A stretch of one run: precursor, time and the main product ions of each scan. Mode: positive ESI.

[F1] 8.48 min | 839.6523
837.484[22]
707.436[15]
706.453[100]
585.260[12]
584.311[38]
583.305[18]
582.300[22]
581.299[22]
557.288[17]
529.233[35]
527.216[15]
513.223[20]
501.167[26]
497.212[14]
489.201[24]
486.193[14]
485.192[28]
453.200[12]
261.087[26]
226.906[13]
178.817[23]
150.094[17]

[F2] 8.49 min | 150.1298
136.153[12]
135.150[100]
134.141[14]
122.137[1]
120.121[3]

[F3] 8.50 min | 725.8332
723.798[35]
722.814[11]
698.163[10]
696.547[8]
687.676[11]
686.667[29]
685.663[100]
680.969[9]
670.575[6]
609.631[8]
601.230[8]
583.592[6]
496.497[14]
485.556[9]
441.436[6]
411.407[10]
403.373[12]
402.380[6]
401.358[19]
387.331[8]
385.363[7]
383.351[7]

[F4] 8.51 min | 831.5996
829.899[41]
828.918[17]
827.922[18]
763.822[19]
720.714[96]
719.707[100]
663.612[19]
651.417[18]
609.553[22]
608.554[47]
607.542[70]
589.533[27]
551.441[34]
547.538[19]
517.458[28]
495.397[24]
489.460[19]
487.464[36]
477.369[25]
439.303[24]
421.290[20]
150.181[16]

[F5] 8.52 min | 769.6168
767.836[73]
766.909[32]
726.407[55]
726.073[71]
725.728[100]
511.528[40]
487.472[78]
469.448[43]
460.441[34]
453.449[62]
429.387[55]
427.369[36]
401.370[70]
319.296[36]
177.127[49]
150.185[66]

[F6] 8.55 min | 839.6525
837.897[67]
836.902[47]
835.914[39]
789.226[46]
769.768[29]
706.835[90]
583.626[33]
581.610[100]
579.581[40]
557.543[49]
552.568[29]
529.485[47]
527.515[45]
512.480[30]
511.462[27]
501.451[74]
499.491[98]
497.472[29]
485.441[32]
380.382[40]
295.036[46]
227.034[27]

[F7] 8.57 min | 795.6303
792.846[25]
514.530[21]
513.520[57]
487.460[57]
486.451[39]
485.453[100]
457.436[18]
344.341[18]
317.295[17]
309.379[30]
166.111[27]
159.015[40]
151.184[22]
150.175[87]
136.157[26]

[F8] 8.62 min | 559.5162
245.121[49]
226.994[100]
218.957[48]
158.991[42]

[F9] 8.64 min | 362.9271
360.207[38]
226.989[56]
158.992[100]

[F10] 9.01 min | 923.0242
923.018[100]
870.165[27]
789.990[80]
738.916[24]
677.969[50]
565.965[17]
453.950[32]
433.923[29]
324.226[24]
321.932[22]

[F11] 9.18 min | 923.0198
923.008[96]
791.002[47]
789.983[100]
769.983[21]
677.979[96]
656.010[20]
566.960[51]
565.963[58]
545.953[24]
523.954[26]
503.948[29]
321.931[57]
319.925[33]

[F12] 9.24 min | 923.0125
790.988[45]
789.987[100]
769.970[20]
708.413[33]
679.009[26]
677.973[38]
669.417[32]
591.661[29]
565.957[71]
543.953[19]
453.948[32]
413.928[35]
321.944[20]

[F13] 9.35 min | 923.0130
923.018[83]
805.092[24]
789.985[86]
764.837[24]
756.918[23]
692.153[23]
677.986[100]
657.978[21]
565.953[49]
543.984[20]
454.928[34]
319.938[41]
238.963[36]
229.918[28]

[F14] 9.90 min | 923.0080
923.011[100]
789.980[79]
697.730[27]
678.971[29]
677.975[51]
657.965[31]
565.942[31]
563.964[32]
453.941[16]
433.969[16]
432.915[30]
319.932[17]

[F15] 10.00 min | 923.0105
923.010[98]
790.990[22]
789.998[77]
692.806[31]
678.975[22]
677.985[100]
657.966[36]
565.950[45]
523.948[20]
451.947[23]
442.987[28]
321.936[30]

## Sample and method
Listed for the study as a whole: unidentified soil organisms, unidentified plant colonizing microorganisms
Instrument: micrOTOF-Q II
Preparation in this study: Swabs soaked in ethyl acetate used to sample plant surfaces and soil; extracts analysed by LC-MS on a micrOTOF-Q II.
Sample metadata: extract: ethyl acetate; material: leaf swab
Title: Tomato Plant 3D Swabs with controls
Repository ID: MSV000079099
